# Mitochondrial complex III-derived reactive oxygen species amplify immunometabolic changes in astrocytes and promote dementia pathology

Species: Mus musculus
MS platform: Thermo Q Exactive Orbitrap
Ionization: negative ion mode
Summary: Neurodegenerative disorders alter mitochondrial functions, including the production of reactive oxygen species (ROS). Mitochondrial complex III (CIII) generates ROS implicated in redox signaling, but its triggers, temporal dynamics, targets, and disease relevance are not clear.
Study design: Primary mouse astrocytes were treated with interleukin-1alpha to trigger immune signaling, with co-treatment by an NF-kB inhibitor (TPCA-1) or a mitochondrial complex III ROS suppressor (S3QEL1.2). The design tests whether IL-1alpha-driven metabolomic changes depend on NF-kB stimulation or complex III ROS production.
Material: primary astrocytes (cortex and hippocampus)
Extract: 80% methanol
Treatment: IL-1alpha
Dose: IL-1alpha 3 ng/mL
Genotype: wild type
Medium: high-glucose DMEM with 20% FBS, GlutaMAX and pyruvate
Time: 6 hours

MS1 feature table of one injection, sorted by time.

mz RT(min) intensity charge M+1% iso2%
580.928 14.46 6.2e4 - - -
504.927 14.46 5.0e4 - - -
798.851 14.46 4.3e4 - - -
820.827 14.46 4.0e4 - - -
238.891 14.46 2.9e4 - - -
392.903 14.46 2.8e4 - - -
178.912 14.46 2.7e4 - - -
197.922 14.46 2.7e4 - - -
176.917 14.48 3.0e5 - - -
336.858 14.48 1.3e5 - - -
218.905 14.48 1.2e5 - - -
314.876 14.48 1.1e5 - - -
254.894 14.48 9.8e4 - - -
118.942 14.48 9.6e4 - - -
314.864 14.48 6.5e4 - - -
198.927 14.48 5.8e4 - - -
240.978 14.48 5.2e4 - - -
370.968 14.48 4.4e4 - - -
270.451 14.48 3.4e4 - - -
386.095 14.48 3.1e4 - - -
414.837 14.48 3.1e4 - - -
106.041 14.48 3.0e4 - - -
372.984 14.48 2.8e4 - - -
217.908 14.48 2.7e4 - - -
200.056 14.48 2.5e4 - - -
322.967 14.48 2.5e4 - - -
97.959 14.50 1.3e5 - - -
178.950 14.50 8.9e4 - - -
276.842 14.50 8.2e4 - - -
232.883 14.50 6.8e4 - - -
259.839 14.50 6.6e4 - - -
368.968 14.50 6.2e4 - - -
114.936 14.50 5.3e4 - - -
79.957 14.50 3.7e4 - - -
434.832 14.50 3.6e4 - - -
196.885 14.53 3.9e5 - - -
336.868 14.53 7.2e4 - - -
178.963 14.53 5.7e4 - - -
197.885 14.53 5.0e4 - - -
149.994 14.53 3.2e4 - - -
294.862 14.53 3.1e4 - - -
276.927 14.55 6.6e4 - - -
276.918 14.55 3.7e4 - - -
236.883 14.55 3.4e4 - - -
218.914 14.55 3.3e4 - - -
260.953 14.55 3.2e4 - - -
185.118 14.55 2.6e4 - - -
216.918 14.57 3.5e5 - - -
218.944 14.57 9.4e4 - - -
96.957 14.57 6.2e4 - - -
412.850 14.57 5.2e4 - - -
579.946 14.57 4.2e4 - - -
298.953 14.57 4.0e4 - - -
200.945 14.57 3.4e4 - - -
298.909 14.57 3.4e4 - - -
236.893 14.57 3.2e4 - - -
171.041 14.57 2.8e4 - - -
232.892 14.57 2.5e4 - - -
254.904 14.59 3.1e5 - - -
272.914 14.59 1.6e5 - - -
252.915 14.59 1.5e5 - - -
175.937 14.59 6.3e4 - - -
404.043 14.59 4.6e4 - - -
138.056 14.59 3.8e4 - - -
194.906 14.61 3.7e5 - - -
200.986 14.61 2.7e5 - - -
270.925 14.61 2.1e5 - - -
274.872 14.61 1.0e5 - - -
348.902 14.61 5.7e4 - - -
238.901 14.61 4.6e4 - - -
332.881 14.61 3.8e4 - - -
219.051 14.61 2.6e4 - - -
330.892 14.61 2.6e4 - - -
217.948 14.61 2.5e4 - - -
138.971 14.63 3.8e5 - - -
336.877 14.63 5.9e4 - - -
282.981 14.63 4.5e4 - - -
352.958 14.63 4.0e4 - - -
354.061 14.63 3.3e4 - - -
133.041 14.63 2.9e4 - - -
288.987 14.65 3.6e5 1 8 -
601.921 14.65 1.4e5 1 20 -
359.002 14.65 1.2e5 - - -
254.991 14.65 6.1e4 - - -
300.959 14.65 5.0e4 - - -
139.051 14.65 4.8e4 - - -
402.010 14.67 2.0e5 1 11 -
168.981 14.67 9.3e4 - - -
252.469 14.67 5.5e4 - - -
721.882 14.67 4.8e4 - - -
260.475 14.67 4.7e4 - - -
274.472 14.67 3.8e4 - - -
270.457 14.67 2.9e4 - - -
282.479 14.69 2.4e5 - - -
623.905 14.69 6.8e4 - - -
503.960 14.69 5.5e4 - - -
743.861 14.69 2.6e4 - - -
300.458 14.72 2.1e5 - - -
699.898 14.72 8.9e4 - - -
269.458 14.72 7.6e4 - - -
585.949 14.72 5.6e4 - - -
579.954 14.72 5.1e4 - - -
149.024 14.72 4.0e4 - - -
193.071 14.72 3.1e4 - - -
200.961 14.72 3.1e4 - - -
372.970 14.74 2.2e5 1 13 -
293.997 14.74 1.7e5 - - -
363.034 14.74 8.8e4 - - -
184.954 14.74 8.2e4 - - -
290.945 14.74 7.7e4 - - -
290.967 14.74 7.2e4 - - -
371.974 14.74 5.4e4 - - -
135.031 14.74 4.6e4 - - -
312.942 14.74 4.6e4 - - -
565.968 14.74 4.4e4 - - -
330.952 14.74 4.2e4 - - -
101.036 14.74 3.2e4 - - -
408.891 14.74 2.9e4 - - -
322.475 14.74 2.9e4 - - -
169.087 14.74 2.5e4 - - -
136.048 14.74 2.5e4 - - -
121.041 14.76 3.1e4 - - -
450.948 14.76 3.0e4 - - -
88.012 14.76 2.7e4 - - -
132.868 14.78 1.9e5 - - -
242.080 14.78 1.4e5 - - -
296.982 14.78 6.4e4 - - -
377.012 14.78 5.8e4 - - -
166.054 14.78 3.7e4 - - -
134.025 14.78 3.5e4 - - -
128.040 14.78 2.9e4 - - -
296.990 14.80 3.7e4 - - -
229.020 14.80 3.7e4 - - -
102.028 14.80 3.6e4 - - -
311.967 14.80 3.0e4 - - -
355.000 14.80 2.7e4 - - -
132.946 14.82 3.4e5 - - -
136.891 14.82 3.0e5 - - -
215.033 14.82 2.7e5 - - -
292.923 14.82 2.4e5 - - -
154.928 14.82 2.1e5 - - -
104.035 14.82 2.0e5 - - -
176.981 14.82 1.8e5 - - -
160.061 14.82 1.6e5 - - -
412.882 14.82 1.4e5 - - -
135.895 14.82 1.1e5 - - -
178.978 14.82 7.9e4 - - -
134.017 14.82 7.5e4 - - -
116.972 14.82 7.1e4 - - -
217.016 14.82 6.9e4 - - -
127.051 14.82 6.7e4 - - -
180.067 14.82 6.3e4 - - -
140.012 14.82 5.4e4 - - -
174.041 14.82 5.0e4 - - -
112.052 14.82 4.6e4 - - -
248.966 14.82 4.1e4 - - -
196.950 14.82 3.8e4 - - -
136.015 14.82 3.4e4 - - -
131.091 14.82 3.1e4 - - -
178.051 14.82 2.9e4 - - -
166.014 14.82 2.6e4 - - -
173.045 14.82 2.5e4 - - -
168.999 14.84 3.6e5 1 11 17
191.027 14.84 2.8e5 - - -
143.071 14.84 1.3e5 - - -
295.995 14.84 5.5e4 - - -
254.999 14.84 4.6e4 - - -
506.919 14.84 4.3e4 - - -
532.827 14.84 4.1e4 - - -
165.067 14.84 3.3e4 - - -
332.960 14.84 3.1e4 - - -
204.026 14.84 3.0e4 - - -
312.963 14.84 2.7e4 - - -
134.036 14.84 2.7e4 - - -
130.998 14.84 2.6e4 - - -
197.045 14.84 2.5e4 - - -
310.978 14.86 1.3e5 - - -
408.942 14.86 9.9e4 - - -
190.949 14.86 8.0e4 - - -
430.924 14.86 5.7e4 - - -
135.031 14.86 4.1e4 - - -
163.015 14.86 3.6e4 - - -
85.029 14.89 3.5e5 - - -
310.966 14.89 1.7e5 - - -
191.031 14.89 1.4e5 - - -
332.948 14.89 8.0e4 - - -
213.001 14.89 7.0e4 - - -
177.078 14.89 6.6e4 - - -
191.041 14.89 4.1e4 - - -
263.976 14.89 2.6e4 - - -
408.955 14.91 5.5e4 - - -
621.036 14.91 2.5e4 - - -
268.997 14.93 7.2e4 - - -
113.061 14.93 3.0e4 - - -
199.072 14.93 2.5e4 - - -
412.869 14.95 1.4e5 - - -
156.001 14.95 7.1e4 - - -
434.851 14.97 1.1e5 - - -
360.970 14.97 3.7e4 - - -
458.947 14.97 3.0e4 - - -
